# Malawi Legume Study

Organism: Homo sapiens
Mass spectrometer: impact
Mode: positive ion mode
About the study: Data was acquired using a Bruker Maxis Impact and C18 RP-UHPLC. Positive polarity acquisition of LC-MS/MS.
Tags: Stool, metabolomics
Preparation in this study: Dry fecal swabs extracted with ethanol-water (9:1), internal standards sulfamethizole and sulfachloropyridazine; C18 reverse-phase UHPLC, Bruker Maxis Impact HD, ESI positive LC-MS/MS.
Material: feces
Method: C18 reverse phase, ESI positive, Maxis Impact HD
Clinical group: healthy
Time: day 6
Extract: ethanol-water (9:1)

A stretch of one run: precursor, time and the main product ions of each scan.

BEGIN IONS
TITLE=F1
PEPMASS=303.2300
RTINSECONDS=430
85.1000 7
86.0965 7
109.1031 5
153.0919 6
158.1282 7
191.1797 5
199.0833 4
201.0534 5
245.0770 5
290.3475 4
299.1996 8
301.1122 4
301.1861 5
303.2303 100
END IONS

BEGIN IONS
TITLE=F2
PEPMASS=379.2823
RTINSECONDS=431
81.0677 7
122.8573 13
127.1482 5
166.9954 7
184.0947 6
231.1221 5
243.0548 4
275.0751 7
333.1792 4
334.1697 6
334.2762 6
335.2048 12
337.2061 7
338.2137 9
355.1767 5
377.1867 4
377.3451 9
379.2805 100
END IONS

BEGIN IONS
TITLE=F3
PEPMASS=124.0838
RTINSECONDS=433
78.0135 4
97.0636 4
124.0855 100
END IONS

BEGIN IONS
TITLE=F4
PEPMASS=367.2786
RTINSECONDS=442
90.9768 35
132.0104 39
137.1301 35
147.1187 48
151.9387 37
184.0758 60
185.0702 42
213.0278 45
229.0547 37
305.2509 34
322.0287 37
329.2839 32
339.3484 34
350.3694 52
365.0792 35
365.1371 100
365.1933 52
365.3093 73
END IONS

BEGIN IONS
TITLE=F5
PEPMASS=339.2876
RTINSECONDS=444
151.0727 4
167.1410 4
179.1901 7
180.9060 5
223.1161 3
259.2274 4
298.3125 3
303.2353 4
315.2001 3
321.3094 3
325.1740 4
331.2180 15
337.0309 5
337.1065 28
337.2035 6
337.2695 8
339.2845 100
END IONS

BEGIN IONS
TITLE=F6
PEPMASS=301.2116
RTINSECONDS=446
88.0454 2
90.0622 4
98.1035 3
109.0838 3
160.1440 3
163.1448 3
169.0883 2
229.2475 2
240.2387 4
241.2409 2
257.2510 3
258.2539 19
259.2596 5
276.2620 5
277.2426 3
284.2669 2
292.9559 2
301.2106 100
END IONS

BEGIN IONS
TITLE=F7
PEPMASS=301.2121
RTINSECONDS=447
81.0676 1
83.0811 1
85.1005 2
95.0844 2
97.1029 1
124.1221 1
137.1331 1
240.2383 3
241.2431 2
257.2587 1
258.2213 1
258.2510 12
259.2590 3
276.2608 6
277.2667 1
279.1049 1
299.3101 1
301.2115 100
END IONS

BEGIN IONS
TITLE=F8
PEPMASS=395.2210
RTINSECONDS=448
116.9726 19
121.9387 24
131.0006 21
173.0083 30
174.9893 65
189.0040 53
311.1628 21
331.1775 41
333.1699 20
347.1874 29
349.1907 83
351.1804 46
353.2837 24
367.2052 100
369.1953 24
372.1948 33
393.2509 18
393.3020 35
END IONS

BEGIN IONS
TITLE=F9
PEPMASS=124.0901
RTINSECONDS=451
115.9632 6
124.0863 100
END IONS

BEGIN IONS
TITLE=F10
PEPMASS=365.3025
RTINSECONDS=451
95.0859 4
135.1080 3
244.1092 3
275.0529 3
363.0674 4
363.2883 12
365.3018 100
END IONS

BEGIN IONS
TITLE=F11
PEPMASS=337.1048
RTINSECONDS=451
111.1201 5
139.1470 4
291.2047 5
294.6840 6
295.1928 6
313.2078 4
314.2060 5
331.1624 10
331.2141 7
335.1789 4
335.2238 7
335.2824 4
337.1041 100
END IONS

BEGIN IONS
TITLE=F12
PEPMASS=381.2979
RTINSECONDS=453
81.0695 5
111.1123 5
139.0080 5
185.0096 6
191.1803 5
203.0234 9
225.1328 5
227.9378 6
231.0551 6
321.1401 7
331.2084 5
340.8793 6
357.1960 12
358.1877 5
360.1258 5
379.1626 6
379.2229 5
381.2965 100
END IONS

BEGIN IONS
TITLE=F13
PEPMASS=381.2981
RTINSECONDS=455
135.0890 6
149.0028 7
187.0240 7
199.0300 6
205.0207 8
213.0746 7
213.1347 7
217.0417 6
245.0489 6
281.0983 7
338.3457 15
338.3773 7
339.1840 9
341.1798 7
357.1942 27
359.1912 16
360.1865 7
381.2958 100
END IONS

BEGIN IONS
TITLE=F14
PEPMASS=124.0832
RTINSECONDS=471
83.0592 2
99.9430 2
112.9408 3
124.0865 100
END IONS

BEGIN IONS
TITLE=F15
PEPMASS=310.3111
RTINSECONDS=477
81.0685 1
88.0735 3
107.0843 1
117.9516 2
121.0287 2
140.0934 2
142.1209 1
142.9538 2
188.8826 2
222.9321 1
267.2722 2
283.2294 1
290.8831 2
293.1569 1
310.3104 100
END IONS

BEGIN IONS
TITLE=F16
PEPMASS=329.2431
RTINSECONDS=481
88.1067 1
99.1199 1
113.1342 1
125.0948 1
230.1462 1
257.2639 2
258.2645 2
268.2715 1
269.2750 1
285.2805 1
286.2790 7
304.2823 2
313.1483 1
326.3151 1
327.1592 1
327.3449 31
329.2425 100
END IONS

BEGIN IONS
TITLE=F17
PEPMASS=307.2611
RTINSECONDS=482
125.1332 3
170.1489 3
232.1146 4
249.1135 2
265.1105 5
272.8776 3
280.0806 3
289.0728 5
307.2596 100
END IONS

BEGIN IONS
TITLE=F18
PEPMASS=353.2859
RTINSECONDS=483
117.0670 97
119.0858 58
123.0390 74
131.0911 55
163.0699 58
171.1117 61
239.1262 61
331.3005 100
338.3263 77
351.2118 65
351.2544 94
END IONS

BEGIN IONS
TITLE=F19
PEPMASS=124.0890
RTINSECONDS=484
80.0497 5
83.0571 5
108.0596 4
115.9648 3
124.0869 100
END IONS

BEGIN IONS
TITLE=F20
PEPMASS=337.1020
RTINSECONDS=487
83.0822 2
163.1073 2
164.8738 3
165.0501 2
179.1766 2
218.8692 2
239.0468 2
256.2590 2
268.9676 3
298.2364 2
298.3118 25
299.3092 4
315.2728 2
317.2816 2
318.2798 2
335.2154 4
335.3114 2
337.1044 100
END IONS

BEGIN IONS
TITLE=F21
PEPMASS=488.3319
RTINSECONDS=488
80.9447 6
83.0868 7
90.9762 9
107.0710 6
122.0281 7
162.1139 6
177.1131 7
183.0226 7
232.2473 7
238.1116 5
245.1153 7
315.2883 7
334.8502 6
351.2014 10
380.9813 8
427.2458 7
429.3334 7
488.3324 100
END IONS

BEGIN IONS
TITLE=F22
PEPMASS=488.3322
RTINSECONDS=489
80.0534 4
89.0608 4
117.0883 3
123.0414 3
133.0865 3
175.1549 5
210.1225 5
213.1337 3
217.0833 3
232.1288 4
300.8035 3
351.2003 4
463.2677 3
468.4468 6
477.8660 4
485.1187 3
486.4926 3
488.3316 100
END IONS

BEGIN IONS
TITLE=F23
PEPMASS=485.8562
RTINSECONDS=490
106.0495 60
133.0745 60
133.0925 79
145.0794 55
162.1141 88
184.8872 55
226.9526 60
229.1351 67
246.0649 48
263.1290 55
270.9346 67
290.2980 86
313.2753 55
328.1323 69
343.1517 50
417.1433 60
483.2530 69
483.3528 100
END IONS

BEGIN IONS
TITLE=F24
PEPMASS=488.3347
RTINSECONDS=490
85.0992 5
127.1392 4
162.1204 5
179.0993 5
184.8898 9
249.0536 4
254.1363 5
255.1466 5
266.1739 4
375.2169 4
389.1710 5
420.8960 5
460.2817 5
460.6573 5
477.3325 6
485.8349 4
485.8648 5
488.3334 100
END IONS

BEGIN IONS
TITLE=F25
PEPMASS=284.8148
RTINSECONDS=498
80.9470 100
97.0999 51
113.1315 56
121.1010 77
154.1602 64
177.1686 69
184.8836 51
218.8942 41
226.2581 54
237.8697 69
238.8753 44
238.9136 62
243.0310 51
243.8849 56
251.9173 51
256.8833 74
261.8835 41
279.9077 72
END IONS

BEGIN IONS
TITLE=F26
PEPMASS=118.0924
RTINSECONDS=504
76.9316 100
94.9402 28
115.9641 52
END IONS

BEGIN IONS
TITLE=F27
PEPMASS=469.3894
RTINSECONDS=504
85.0267 5
90.9749 6
102.0526 5
128.9574 6
145.0448 6
217.9527 5
264.2679 11
284.8138 8
284.8406 5
286.2599 5
302.8132 5
339.0203 6
381.0308 7
386.7236 5
433.0896 5
466.5349 6
467.5428 7
469.3873 100
END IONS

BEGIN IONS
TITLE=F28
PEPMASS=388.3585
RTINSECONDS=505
81.0702 5
82.9498 4
90.9599 5
105.0689 15
120.0641 4
122.0941 16
184.8926 10
190.8975 4
249.1022 4
252.8545 5
284.2968 4
285.2990 5
330.0295 4
340.3026 5
368.3732 4
369.3799 4
385.3352 5
388.3576 100
END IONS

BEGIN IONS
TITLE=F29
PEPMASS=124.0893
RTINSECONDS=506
78.0748 4
85.0487 2
107.0606 5
115.9640 2
116.9668 1
124.0864 100
END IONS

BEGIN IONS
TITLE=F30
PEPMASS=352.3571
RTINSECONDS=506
83.0723 12
123.0414 7
124.0943 8
143.0980 5
175.1342 7
184.0769 8
211.0410 7
216.9265 6
245.1472 7
264.8306 9
315.1770 5
331.1764 8
352.3588 100
END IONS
